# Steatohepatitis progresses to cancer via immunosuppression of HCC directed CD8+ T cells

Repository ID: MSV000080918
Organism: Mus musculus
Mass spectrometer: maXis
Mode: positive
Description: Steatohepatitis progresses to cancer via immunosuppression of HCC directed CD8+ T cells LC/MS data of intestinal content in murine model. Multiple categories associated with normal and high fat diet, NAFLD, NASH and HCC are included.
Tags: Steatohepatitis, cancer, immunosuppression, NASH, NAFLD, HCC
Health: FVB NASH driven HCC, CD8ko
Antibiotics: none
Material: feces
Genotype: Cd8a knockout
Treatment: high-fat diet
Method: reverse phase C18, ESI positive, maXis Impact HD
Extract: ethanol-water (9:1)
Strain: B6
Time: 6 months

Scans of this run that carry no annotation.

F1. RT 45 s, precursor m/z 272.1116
1. 121.063,5
2. 123.068,6
3. 128.037,5
4. 131.054,6
5. 135.060,6
6. 136.074,6
7. 138.023,5
8. 154.049,6
9. 155.076,7
10. 158.018,6
11. 159.026,6
12. 167.089,6
13. 185.055,7
14. 196.054,6
15. 203.047,5
16. 212.094,8
17. 225.102,5
18. 227.076,5
19. 243.982,7
20. 253.076,6
21. 255.094,5
22. 272.111,100

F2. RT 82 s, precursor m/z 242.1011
1. 84.044,58
2. 84.078,33
3. 85.026,37
4. 120.084,100
5. 127.049,54
6. 130.090,51
7. 131.086,44
8. 133.032,35
9. 151.087,35
10. 155.977,75
11. 173.012,49
12. 179.056,53
13. 185.096,49
14. 195.078,44
15. 196.136,49
16. 197.128,60
17. 198.133,37
18. 200.027,44
19. 212.055,51
20. 212.095,65
21. 223.105,60
22. 237.030,46

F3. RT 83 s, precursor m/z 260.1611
1. 84.044,16
2. 86.097,20
3. 101.069,11
4. 113.037,20
5. 113.068,12
6. 128.111,10
7. 143.121,26
8. 144.112,11
9. 144.142,11
10. 176.107,11
11. 180.078,12
12. 189.127,12
13. 193.975,13
14. 197.073,11
15. 197.131,100
16. 209.088,11
17. 212.120,12
18. 225.122,12
19. 242.150,76
20. 243.132,94
21. 249.144,12
22. 255.114,12

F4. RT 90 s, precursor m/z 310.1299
1. 107.088,14
2. 116.072,14
3. 120.083,23
4. 123.043,17
5. 136.060,15
6. 136.079,19
7. 138.052,14
8. 149.139,14
9. 155.104,14
10. 165.059,17
11. 175.122,18
12. 177.103,17
13. 190.023,16
14. 205.098,15
15. 209.056,15
16. 213.123,25
17. 245.096,25
18. 253.131,17
19. 264.125,26
20. 292.120,37
21. 294.134,14
22. 310.126,100

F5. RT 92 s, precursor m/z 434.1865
1. 127.087,8
2. 130.052,4
3. 159.061,5
4. 169.097,11
5. 183.116,8
6. 187.112,4
7. 189.123,4
8. 201.071,9
9. 217.079,3
10. 217.155,3
11. 246.127,5
12. 272.114,13
13. 306.130,4
14. 323.160,8
15. 329.182,4
16. 333.198,3
17. 374.175,4
18. 392.183,8
19. 415.198,3
20. 431.778,5
21. 432.192,7
22. 434.183,100

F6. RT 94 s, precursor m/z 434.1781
1. 86.095,28
2. 126.056,25
3. 127.086,44
4. 169.098,54
5. 189.089,27
6. 189.125,24
7. 201.073,60
8. 210.113,28
9. 217.159,28
10. 240.097,21
11. 245.088,24
12. 246.151,24
13. 252.182,21
14. 272.110,74
15. 273.119,34
16. 306.072,22
17. 312.165,33
18. 313.194,22
19. 416.196,28
20. 417.179,24
21. 432.209,100
22. 432.276,31

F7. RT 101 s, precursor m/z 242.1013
1. 84.082,12
2. 86.096,16
3. 110.071,11
4. 110.099,6
5. 130.093,7
6. 147.118,14
7. 153.048,10
8. 153.110,6
9. 156.077,9
10. 158.093,8
11. 167.057,9
12. 179.062,6
13. 199.111,7
14. 204.139,7
15. 223.087,6
16. 224.087,15
17. 225.162,15
18. 226.800,6
19. 229.139,6
20. 231.120,7
21. 240.089,9
22. 242.100,100

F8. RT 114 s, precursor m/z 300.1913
1. 86.096,23
2. 88.035,9
3. 116.069,18
4. 130.087,16
5. 136.063,22
6. 137.047,23
7. 141.102,9
8. 145.034,39
9. 157.136,9
10. 163.044,86
11. 169.100,30
12. 171.077,11
13. 188.065,12
14. 199.182,12
15. 223.098,13
16. 227.177,9
17. 229.155,81
18. 230.160,9
19. 282.142,22
20. 293.156,8
21. 298.673,10
22. 300.189,100

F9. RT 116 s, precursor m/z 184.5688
1. 86.096,23
2. 91.057,13
3. 95.060,9
4. 106.066,22
5. 107.139,12
6. 110.072,36
7. 111.076,15
8. 114.063,17
9. 115.091,14
10. 138.055,20
11. 147.094,25
12. 151.087,9
13. 155.093,10
14. 158.061,14
15. 159.059,17
16. 160.044,100
17. 165.072,11
18. 166.050,12
19. 166.132,11
20. 176.073,24
21. 176.116,10
22. 181.065,15

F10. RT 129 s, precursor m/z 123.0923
1. 121.967,5
2. 122.019,8
3. 122.945,7
4. 123.048,28
5. 123.092,100

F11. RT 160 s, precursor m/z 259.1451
1. 86.096,8
2. 108.080,5
3. 110.081,5
4. 111.088,5
5. 112.114,5
6. 118.060,4
7. 131.045,5
8. 142.086,5
9. 155.063,5
10. 160.135,8
11. 166.067,5
12. 168.095,6
13. 187.107,5
14. 187.140,5
15. 204.794,5
16. 215.099,6
17. 231.116,6
18. 235.086,5
19. 235.149,6
20. 244.044,5
21. 249.093,5
22. 259.145,100

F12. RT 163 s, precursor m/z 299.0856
1. 86.094,12
2. 116.072,11
3. 129.059,8
4. 130.082,7
5. 137.071,9
6. 143.120,10
7. 147.075,8
8. 173.033,12
9. 204.202,7
10. 209.079,7
11. 213.048,11
12. 233.119,7
13. 238.119,7
14. 241.161,8
15. 248.159,7
16. 255.092,22
17. 265.103,7
18. 265.122,9
19. 279.120,9
20. 297.145,12
21. 297.178,24
22. 299.086,100

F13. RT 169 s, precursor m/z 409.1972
1. 86.098,54
2. 102.054,22
3. 116.071,38
4. 120.082,44
5. 130.080,26
6. 140.106,45
7. 195.112,33
8. 211.147,22
9. 213.121,51
10. 215.136,31
11. 234.110,31
12. 243.132,42
13. 244.118,24
14. 248.104,39
15. 265.126,41
16. 280.117,34
17. 293.125,23
18. 298.199,22
19. 390.147,27
20. 407.184,42
21. 407.229,26
22. 409.196,100

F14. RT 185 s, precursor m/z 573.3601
1. 86.096,54
2. 130.047,16
3. 136.072,15
4. 147.077,29
5. 171.097,14
6. 177.103,16
7. 183.120,15
8. 187.111,25
9. 200.129,14
10. 205.096,17
11. 213.128,21
12. 230.113,23
13. 260.158,28
14. 296.194,24
15. 314.216,27
16. 427.293,23
17. 520.323,16
18. 570.319,17
19. 570.357,19
20. 571.225,15
21. 571.324,18
22. 573.358,100

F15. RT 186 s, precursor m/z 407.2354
1. 86.095,37
2. 116.072,25
3. 120.084,58
4. 148.091,25
5. 153.059,23
6. 173.117,28
7. 180.100,23
8. 189.112,23
9. 191.105,23
10. 202.088,40
11. 215.142,34
12. 249.128,27
13. 249.172,23
14. 261.151,38
15. 287.206,28
16. 313.120,23
17. 325.154,100
18. 327.217,25
19. 405.144,30
20. 405.206,32
21. 405.242,32
22. 407.232,29

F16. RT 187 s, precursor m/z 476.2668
1. 84.043,21
2. 86.095,17
3. 120.081,25
4. 130.051,100
5. 131.053,10
6. 166.124,7
7. 215.140,9
8. 219.147,6
9. 227.173,6
10. 229.157,27
11. 230.110,10
12. 261.158,7
13. 326.242,7
14. 360.187,7
15. 375.102,9
16. 385.231,7
17. 393.169,7
18. 457.207,7
19. 473.147,9
20. 473.284,11
21. 474.148,6
22. 474.279,9

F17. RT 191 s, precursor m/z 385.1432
1. 116.071,15
2. 124.076,14
3. 126.058,4
4. 138.091,4
5. 162.092,3
6. 180.103,100
7. 181.104,7
8. 245.128,7
9. 273.122,6
10. 303.170,84
11. 304.175,17
12. 305.174,3

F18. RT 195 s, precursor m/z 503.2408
1. 86.095,30
2. 120.081,13
3. 132.081,16
4. 132.102,22
5. 140.051,11
6. 173.125,11
7. 203.050,25
8. 231.166,12
9. 235.112,11
10. 245.120,11
11. 256.173,12
12. 261.088,14
13. 305.148,11
14. 307.194,18
15. 421.177,12
16. 485.231,29
17. 486.240,10
18. 493.730,13
19. 500.305,15
20. 500.344,13
21. 501.321,16
22. 503.240,100

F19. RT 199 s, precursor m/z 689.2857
1. 180.103,8
2. 229.153,5
3. 299.138,4
4. 325.158,4
5. 343.165,38
6. 344.175,79
7. 345.175,9
8. 466.231,8
9. 467.249,4
10. 468.246,7
11. 469.260,16
12. 564.200,5
13. 565.299,12
14. 589.310,5
15. 591.315,25
16. 592.317,6
17. 593.325,3
18. 686.329,4
19. 686.414,8
20. 687.280,7
21. 687.391,4
22. 689.285,100

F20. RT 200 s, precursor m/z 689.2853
1. 215.143,3
2. 285.161,7
3. 299.139,4
4. 343.166,53
5. 344.172,58
6. 345.175,18
7. 440.221,8
8. 464.215,3
9. 466.231,3
10. 469.262,8
11. 470.259,4
12. 564.200,6
13. 565.303,11
14. 566.310,3
15. 585.827,3
16. 591.318,21
17. 592.319,6
18. 686.334,3
19. 687.254,4
20. 687.343,4
21. 687.386,4
22. 689.284,100

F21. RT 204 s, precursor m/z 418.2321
1. 86.096,11
2. 116.071,5
3. 130.065,6
4. 138.051,6
5. 144.074,6
6. 159.093,9
7. 162.092,6
8. 167.158,6
9. 187.088,5
10. 188.070,10
11. 199.125,6
12. 227.118,12
13. 249.165,5
14. 269.131,6
15. 287.170,7
16. 294.159,7
17. 295.159,6
18. 321.178,14
19. 415.819,6
20. 416.141,6
21. 416.217,10
22. 418.233,100

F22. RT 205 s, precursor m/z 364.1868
1. 109.067,15
2. 116.073,27
3. 183.148,21
4. 193.129,18
5. 195.150,22
6. 207.116,17
7. 211.067,23
8. 211.150,30
9. 218.117,31
10. 221.128,22
11. 231.070,27
12. 239.140,26
13. 253.203,16
14. 256.324,20
15. 293.211,17
16. 296.239,18
17. 320.213,16
18. 327.241,16
19. 336.189,51
20. 337.192,19
21. 362.207,38
22. 364.183,100

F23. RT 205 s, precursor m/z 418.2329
1. 86.097,8
2. 121.066,6
3. 130.089,7
4. 136.077,6
5. 138.054,6
6. 167.155,7
7. 180.101,6
8. 185.096,5
9. 188.070,8
10. 205.097,6
11. 224.126,6
12. 227.116,9
13. 234.086,6
14. 255.111,5
15. 294.159,11
16. 303.170,15
17. 321.177,16
18. 331.190,5
19. 375.199,6
20. 416.199,6
21. 416.250,6
22. 418.232,100

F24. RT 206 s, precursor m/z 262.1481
1. 100.073,12
2. 105.065,9
3. 109.076,11
4. 120.005,9
5. 121.983,10
6. 141.123,11
7. 173.101,11
8. 191.130,9
9. 194.063,11
10. 200.163,9
11. 203.105,9
12. 203.141,8
13. 205.123,8
14. 215.011,8
15. 218.155,14
16. 229.115,11
17. 229.132,14
18. 240.075,11
19. 246.188,10
20. 250.107,11
21. 253.784,10
22. 262.147,100

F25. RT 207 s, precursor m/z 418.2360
1. 86.096,11
2. 120.081,11
3. 130.068,8
4. 133.087,6
5. 162.092,6
6. 180.099,7
7. 188.073,8
8. 205.100,7
9. 214.164,6
10. 249.164,6
11. 283.106,9
12. 286.160,6
13. 288.140,7
14. 294.159,10
15. 321.175,16
16. 322.180,6
17. 323.118,6
18. 323.185,6
19. 392.214,7
20. 398.166,8
21. 416.218,14
22. 418.231,100

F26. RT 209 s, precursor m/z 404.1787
1. 80.055,15
2. 89.063,12
3. 116.074,11
4. 202.123,27
5. 203.079,12
6. 213.126,15
7. 229.160,11
8. 230.114,16
9. 246.119,11
10. 252.192,16
11. 260.090,13
12. 277.157,11
13. 287.140,26
14. 289.117,18
15. 307.136,12
16. 308.138,18
17. 358.181,13
18. 369.246,18
19. 371.180,12
20. 386.154,17
21. 402.211,23
22. 404.179,100

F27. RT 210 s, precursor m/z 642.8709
1. 136.077,20
2. 143.119,10
3. 181.101,17
4. 196.136,11
5. 199.108,12
6. 213.127,10
7. 224.941,12
8. 236.126,17
9. 255.151,10
10. 261.125,11
11. 312.130,11
12. 312.192,10
13. 333.176,100
14. 409.207,20
15. 514.225,12
16. 551.221,11
17. 569.619,11
18. 607.385,10
19. 633.856,11
20. 640.338,14
21. 641.322,21
22. 642.872,80

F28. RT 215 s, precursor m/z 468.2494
1. 84.042,7
2. 86.099,10
3. 116.071,10
4. 120.085,6
5. 175.105,6
6. 176.086,6
7. 201.127,9
8. 207.109,10
9. 211.125,8
10. 224.146,6
11. 225.140,10
12. 285.160,28
13. 339.090,7
14. 343.171,16
15. 344.118,7
16. 344.172,66
17. 345.169,15
18. 346.124,6
19. 465.249,8
20. 465.273,10
21. 466.236,17
22. 468.246,100

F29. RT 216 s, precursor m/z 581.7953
1. 116.112,14
2. 136.076,15
3. 170.059,18
4. 173.132,14
5. 180.072,14
6. 180.103,28
7. 189.075,14
8. 200.152,20
9. 213.123,18
10. 215.140,100
11. 226.121,13
12. 229.155,19
13. 245.132,31
14. 295.129,14
15. 333.176,16
16. 367.171,15
17. 376.165,13
18. 462.263,14
19. 465.220,14
20. 579.303,25
21. 579.779,14
22. 581.787,18

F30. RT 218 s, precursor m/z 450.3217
1. 84.081,11
2. 86.098,9
3. 89.058,9
4. 104.053,11
5. 116.070,10
6. 168.135,13
7. 184.039,9
8. 236.111,10
9. 238.140,9
10. 257.159,10
11. 262.146,14
12. 265.107,10
13. 286.117,9
14. 286.145,13
15. 336.197,11
16. 433.184,10
17. 433.268,10
18. 448.110,10
19. 448.190,10
20. 448.243,16
21. 448.293,25
22. 450.323,100

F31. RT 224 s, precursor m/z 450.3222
1. 86.096,22
2. 95.087,16
3. 120.084,10
4. 145.066,8
5. 150.062,9
6. 159.121,11
7. 180.101,14
8. 211.183,8
9. 212.148,8
10. 230.077,14
11. 243.136,9
12. 273.089,9
13. 303.168,11
14. 322.141,13
15. 390.176,9
16. 399.209,10
17. 417.162,8
18. 439.702,9
19. 448.235,11
20. 448.285,10
21. 448.702,9
22. 450.319,100

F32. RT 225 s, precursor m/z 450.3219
1. 86.098,9
2. 132.101,7
3. 151.099,6
4. 197.136,7
5. 237.085,7
6. 263.206,5
7. 302.112,6
8. 304.162,8
9. 305.151,7
10. 322.130,6
11. 323.135,6
12. 324.149,6
13. 324.843,6
14. 351.151,6
15. 386.244,6
16. 425.255,6
17. 433.210,8
18. 434.168,6
19. 443.529,6
20. 447.250,7
21. 448.252,13
22. 450.324,100

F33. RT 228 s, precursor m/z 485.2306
1. 116.072,20
2. 120.081,28
3. 126.091,22
4. 156.078,24
5. 203.051,56
6. 211.144,35
7. 229.149,38
8. 243.081,44
9. 283.114,25
10. 285.135,23
11. 300.245,21
12. 326.182,28
13. 349.130,20
14. 359.159,100
15. 447.311,23
16. 469.512,22
17. 470.230,23
18. 475.177,23
19. 482.276,42
20. 483.228,27
21. 483.264,28
22. 485.229,67

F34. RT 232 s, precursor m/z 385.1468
1. 136.082,9
2. 193.133,6
3. 198.116,7
4. 213.075,14
5. 213.127,10
6. 227.122,7
7. 229.128,8
8. 241.136,10
9. 245.096,12
10. 245.135,7
11. 264.181,8
12. 273.157,13
13. 299.112,13
14. 301.156,100
15. 302.158,36
16. 338.170,7
17. 369.245,7
18. 376.997,7
19. 380.152,7
20. 383.090,9
21. 383.132,26
22. 385.151,66

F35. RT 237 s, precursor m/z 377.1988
1. 95.051,27
2. 125.096,36
3. 159.125,20
4. 163.102,23
5. 185.130,19
6. 189.113,25
7. 190.115,18
8. 191.145,18
9. 209.119,49
10. 227.126,22
11. 245.141,100
12. 252.190,22
13. 277.220,53
14. 295.227,46
15. 322.174,22
16. 339.227,25
17. 357.180,20
18. 357.238,33
19. 358.252,18
20. 375.227,27
21. 375.245,30
22. 377.203,27

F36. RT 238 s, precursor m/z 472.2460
1. 86.095,9
2. 120.080,5
3. 126.090,5
4. 159.088,7
5. 168.069,5
6. 179.098,5
7. 180.103,100
8. 181.106,11
9. 229.155,12
10. 247.089,6
11. 295.235,5
12. 303.169,40
13. 345.147,23
14. 346.150,6
15. 347.162,51
16. 433.157,6
17. 433.258,5
18. 451.170,8
19. 452.188,5
20. 470.223,18
21. 470.297,7
22. 472.248,67

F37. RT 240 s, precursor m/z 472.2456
1. 86.096,9
2. 120.083,8
3. 161.130,7
4. 168.068,9
5. 180.102,100
6. 202.120,7
7. 229.073,8
8. 247.085,8
9. 277.217,11
10. 303.170,11
11. 328.164,6
12. 345.145,11
13. 347.163,33
14. 348.160,8
15. 351.165,7
16. 436.235,7
17. 451.169,26
18. 457.286,6
19. 469.321,13
20. 470.229,10
21. 470.305,12
22. 472.246,50

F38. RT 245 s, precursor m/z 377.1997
1. 99.081,50
2. 135.117,21
3. 147.114,19
4. 161.130,21
5. 179.146,57
6. 185.135,18
7. 209.119,33
8. 211.145,24
9. 227.128,22
10. 228.104,20
11. 275.200,19
12. 277.218,100
13. 278.224,34
14. 279.231,21
15. 295.229,77
16. 296.227,21
17. 315.232,23
18. 339.176,20
19. 339.238,23
20. 361.235,18
21. 375.249,20
22. 375.279,19

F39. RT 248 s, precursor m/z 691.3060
1. 86.097,35
2. 129.107,16
3. 159.098,18
4. 173.130,14
5. 180.104,100
6. 187.108,48
7. 211.123,17
8. 213.128,27
9. 275.139,21
10. 301.155,16
11. 307.149,14
12. 345.181,22
13. 365.186,18
14. 399.120,45
15. 454.234,15
16. 470.263,77
17. 471.270,17
18. 604.632,15
19. 661.309,19
20. 683.887,14
21. 688.407,14
22. 689.384,16

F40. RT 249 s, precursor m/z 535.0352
1. 84.043,8
2. 86.097,11
3. 130.051,10
4. 130.073,6
5. 147.081,9
6. 162.093,6
7. 180.097,7
8. 183.953,11
9. 188.075,17
10. 201.963,8
11. 249.961,7
12. 293.961,12
13. 302.989,63
14. 303.992,8
15. 319.985,7
16. 348.978,34
17. 349.977,14
18. 413.176,7
19. 453.698,7
20. 533.298,15
21. 533.354,7
22. 535.031,100

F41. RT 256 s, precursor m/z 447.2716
1. 84.080,5
2. 137.053,5
3. 166.092,5
4. 178.092,4
5. 214.126,5
6. 253.197,6
7. 259.131,5
8. 269.160,4
9. 325.185,5
10. 329.192,4
11. 354.954,5
12. 371.259,6
13. 395.295,9
14. 404.654,5
15. 427.189,6
16. 427.230,7
17. 427.280,7
18. 429.299,4
19. 431.320,5
20. 445.255,13
21. 445.281,16
22. 447.273,100

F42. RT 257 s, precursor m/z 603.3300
1. 140.110,12
2. 144.080,25
3. 161.109,14
4. 172.114,12
5. 180.104,19
6. 183.150,77
7. 184.146,12
8. 201.130,13
9. 205.103,20
10. 211.147,21
11. 217.120,16
12. 233.097,23
13. 299.142,14
14. 301.157,21
15. 313.122,17
16. 315.135,22
17. 317.144,22
18. 371.247,26
19. 486.260,16
20. 576.294,16
21. 601.384,17
22. 603.328,100

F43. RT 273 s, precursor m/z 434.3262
1. 99.045,6
2. 121.105,4
3. 139.078,5
4. 145.103,12
5. 156.077,6
6. 177.141,5
7. 192.154,4
8. 199.149,6
9. 203.087,4
10. 213.122,4
11. 221.096,5
12. 260.960,4
13. 293.207,7
14. 307.167,4
15. 315.245,5
16. 353.234,10
17. 377.203,5
18. 414.257,5
19. 432.154,6
20. 432.194,4
21. 432.328,6
22. 434.326,100

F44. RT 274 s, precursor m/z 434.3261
1. 93.070,6
2. 121.101,8
3. 137.059,6
4. 146.027,10
5. 177.112,6
6. 196.024,6
7. 252.186,6
8. 287.121,6
9. 353.229,10
10. 354.152,7
11. 369.200,6
12. 399.259,10
13. 409.770,7
14. 414.229,9
15. 414.306,10
16. 415.321,9
17. 417.220,7
18. 419.304,7
19. 431.838,8
20. 432.244,12
21. 432.312,13
22. 434.325,100

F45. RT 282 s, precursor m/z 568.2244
1. 355.271,9
2. 373.280,6
3. 391.288,5
4. 393.209,8
5. 411.221,35
6. 412.227,16
7. 427.217,4
8. 429.234,28
9. 430.229,12
10. 447.237,20
11. 465.251,5
12. 466.255,4
13. 491.170,9
14. 509.202,7
15. 527.195,61
16. 528.191,8
17. 543.210,4
18. 545.208,100
19. 546.215,17
20. 547.214,8
21. 565.368,4
22. 566.375,14

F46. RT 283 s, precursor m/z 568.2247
1. 319.255,6
2. 355.265,20
3. 373.275,11
4. 393.211,17
5. 411.222,60
6. 412.220,11
7. 429.230,33
8. 430.233,8
9. 447.246,18
10. 448.260,5
11. 465.262,6
12. 491.183,5
13. 509.185,15
14. 510.199,8
15. 527.201,60
16. 528.207,10
17. 529.199,6
18. 545.207,100
19. 546.211,18
20. 547.202,6
21. 565.327,7
22. 566.383,11

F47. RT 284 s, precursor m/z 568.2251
1. 355.265,8
2. 373.273,14
3. 393.207,25
4. 394.214,6
5. 411.219,67
6. 412.222,14
7. 429.228,43
8. 430.238,9
9. 447.243,20
10. 448.255,8
11. 465.255,15
12. 509.184,8
13. 527.198,65
14. 528.192,14
15. 529.211,8
16. 545.142,8
17. 545.207,100
18. 546.213,23
19. 548.367,7
20. 565.333,9
21. 565.376,7
22. 566.335,10

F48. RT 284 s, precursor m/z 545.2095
1. 162.116,13
2. 261.172,13
3. 273.180,13
4. 307.198,14
5. 355.260,21
6. 373.272,13
7. 392.288,20
8. 411.221,38
9. 429.235,53
10. 447.240,28
11. 462.205,15
12. 465.273,15
13. 471.309,14
14. 507.492,14
15. 509.185,17
16. 511.210,14
17. 527.195,73
18. 528.203,19
19. 539.324,14
20. 542.339,31
21. 543.348,21
22. 545.202,100

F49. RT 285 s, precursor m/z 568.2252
1. 303.172,7
2. 319.241,7
3. 355.250,7
4. 393.214,19
5. 394.222,6
6. 411.220,46
7. 412.225,13
8. 429.231,35
9. 447.242,20
10. 448.240,9
11. 509.190,16
12. 527.196,62
13. 528.212,10
14. 529.186,7
15. 536.343,6
16. 545.208,100
17. 546.214,30
18. 547.220,17
19. 565.300,7
20. 565.364,9
21. 566.310,7
22. 566.381,7

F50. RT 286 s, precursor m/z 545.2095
1. 167.097,17
2. 173.139,14
3. 194.089,14
4. 195.115,15
5. 236.178,11
6. 289.103,11
7. 355.259,38
8. 361.685,16
9. 411.178,13
10. 411.221,49
11. 427.192,18
12. 429.299,100
13. 430.236,16
14. 430.306,30
15. 448.242,12
16. 511.320,11
17. 524.311,11
18. 527.199,41
19. 542.355,16
20. 543.286,15
21. 543.331,12
22. 545.202,30

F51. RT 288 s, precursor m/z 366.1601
1. 97.065,7
2. 145.067,8
3. 149.133,7
4. 157.105,10
5. 159.118,11
6. 163.154,7
7. 166.086,8
8. 175.062,7
9. 182.050,92
10. 194.049,33
11. 197.083,9
12. 250.111,100
13. 251.089,8
14. 260.179,8
15. 266.133,8
16. 301.155,7
17. 304.137,7
18. 328.160,9
19. 347.172,10
20. 347.193,9
21. 364.251,7
22. 366.156,69

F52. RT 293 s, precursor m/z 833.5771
1. 317.226,6
2. 335.237,14
3. 336.240,6
4. 353.249,77
5. 354.251,13
6. 355.263,31
7. 369.236,8
8. 371.258,71
9. 372.260,15
10. 373.275,30
11. 387.251,11
12. 389.267,100
13. 390.271,35
14. 391.287,7
15. 405.265,11
16. 407.281,17
17. 408.280,8
18. 425.285,22
19. 426.296,11
20. 428.301,7
21. 465.251,11
22. 833.583,9

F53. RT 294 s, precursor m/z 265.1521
1. 81.069,75
2. 131.078,31
3. 144.061,26
4. 171.117,22
5. 172.133,21
6. 173.138,27
7. 183.084,22
8. 185.047,43
9. 197.952,21
10. 206.113,69
11. 215.119,64
12. 223.111,29
13. 224.126,79
14. 228.102,23
15. 232.107,21
16. 232.130,33
17. 233.131,62
18. 236.138,59
19. 241.120,24
20. 245.133,41
21. 254.148,54
22. 263.151,100

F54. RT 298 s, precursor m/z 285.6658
1. 144.057,9
2. 159.117,9
3. 161.072,8
4. 178.091,22
5. 186.087,8
6. 197.108,16
7. 206.115,24
8. 215.120,77
9. 224.126,99
10. 225.125,7
11. 233.131,100
12. 234.135,8
13. 242.138,67
14. 251.143,71
15. 254.145,16
16. 260.147,79
17. 261.156,8
18. 263.152,17
19. 271.122,14
20. 272.156,42
21. 274.155,8
22. 283.159,8

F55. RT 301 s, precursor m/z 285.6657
1. 81.070,13
2. 161.133,19
3. 178.086,11
4. 183.105,14
5. 187.104,19
6. 193.038,12
7. 197.103,13
8. 204.104,11
9. 206.121,22
10. 210.110,12
11. 215.120,54
12. 224.126,92
13. 233.129,79
14. 242.137,100
15. 251.143,85
16. 254.145,41
17. 260.151,59
18. 263.157,22
19. 269.152,23
20. 272.155,47
21. 274.156,51
22. 283.166,27

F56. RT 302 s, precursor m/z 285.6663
1. 81.070,9
2. 95.087,11
3. 167.093,8
4. 178.085,12
5. 197.108,8
6. 206.114,19
7. 209.121,8
8. 215.120,29
9. 217.075,10
10. 218.128,10
11. 224.127,100
12. 225.127,10
13. 233.131,65
14. 234.135,10
15. 242.137,66
16. 245.146,9
17. 251.141,41
18. 254.145,12
19. 260.147,53
20. 263.151,26
21. 272.157,40
22. 274.161,30

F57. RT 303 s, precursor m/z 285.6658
1. 81.068,9
2. 190.098,7
3. 206.117,9
4. 209.122,15
5. 215.118,17
6. 216.124,6
7. 217.078,6
8. 224.126,80
9. 233.132,85
10. 242.135,50
11. 243.139,6
12. 245.138,12
13. 251.092,7
14. 251.142,55
15. 254.149,10
16. 260.147,100
17. 261.145,6
18. 263.152,25
19. 269.154,9
20. 272.158,55
21. 274.160,24
22. 283.163,31

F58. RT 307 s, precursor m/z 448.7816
1. 195.139,19
2. 355.264,100
3. 356.266,22
4. 373.272,54
5. 409.207,21
6. 409.746,31
7. 410.255,38
8. 414.305,36
9. 418.276,24
10. 418.745,20
11. 419.266,44
12. 420.255,26
13. 427.254,25
14. 427.762,32
15. 429.230,45
16. 430.241,34
17. 432.312,21
18. 436.264,49
19. 437.281,34
20. 445.222,37
21. 446.240,40
22. 447.246,79

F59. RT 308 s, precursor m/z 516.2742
1. 143.035,5
2. 162.114,100
3. 163.117,9
4. 355.167,4
5. 457.197,12
6. 458.196,4
7. 485.377,4
8. 514.241,3
9. 516.275,43

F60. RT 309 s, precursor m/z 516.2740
1. 109.101,5
2. 143.033,11
3. 147.114,4
4. 162.113,100
5. 163.117,11
6. 172.078,5
7. 196.099,5
8. 201.120,4
9. 213.138,6
10. 229.102,5
11. 271.173,7
12. 313.158,8
13. 315.205,5
14. 330.130,4
15. 337.252,5
16. 355.173,7
17. 355.268,5
18. 399.225,4
19. 457.203,19
20. 499.339,4
21. 514.294,5
22. 516.271,39

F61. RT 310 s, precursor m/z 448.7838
1. 147.117,23
2. 159.119,30
3. 173.133,20
4. 353.250,25
5. 355.261,28
6. 373.278,41
7. 391.285,23
8. 409.257,36
9. 409.750,18
10. 411.211,26
11. 419.253,21
12. 427.761,26
13. 429.239,43
14. 429.301,17
15. 431.312,22
16. 436.262,21
17. 436.773,24
18. 437.279,31
19. 445.233,55
20. 447.201,22
21. 447.245,100
22. 447.272,84

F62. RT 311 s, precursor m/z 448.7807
1. 133.066,13
2. 159.122,15
3. 353.237,10
4. 355.260,31
5. 371.258,21
6. 373.272,22
7. 409.245,14
8. 410.250,15
9. 410.755,9
10. 418.258,16
11. 419.784,10
12. 427.212,9
13. 429.234,29
14. 436.265,37
15. 436.769,27
16. 437.277,53
17. 437.777,31
18. 445.220,16
19. 446.277,100
20. 446.777,43
21. 447.197,20
22. 447.243,99

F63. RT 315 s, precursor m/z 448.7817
1. 135.119,19
2. 137.049,13
3. 149.130,9
4. 159.116,9
5. 161.135,18
6. 355.265,30
7. 373.282,15
8. 393.191,11
9. 399.229,10
10. 411.225,13
11. 419.271,22
12. 428.271,21
13. 428.772,10
14. 429.235,38
15. 430.234,12
16. 437.275,46
17. 437.777,25
18. 438.286,14
19. 445.226,15
20. 446.283,99
21. 446.780,63
22. 447.242,100
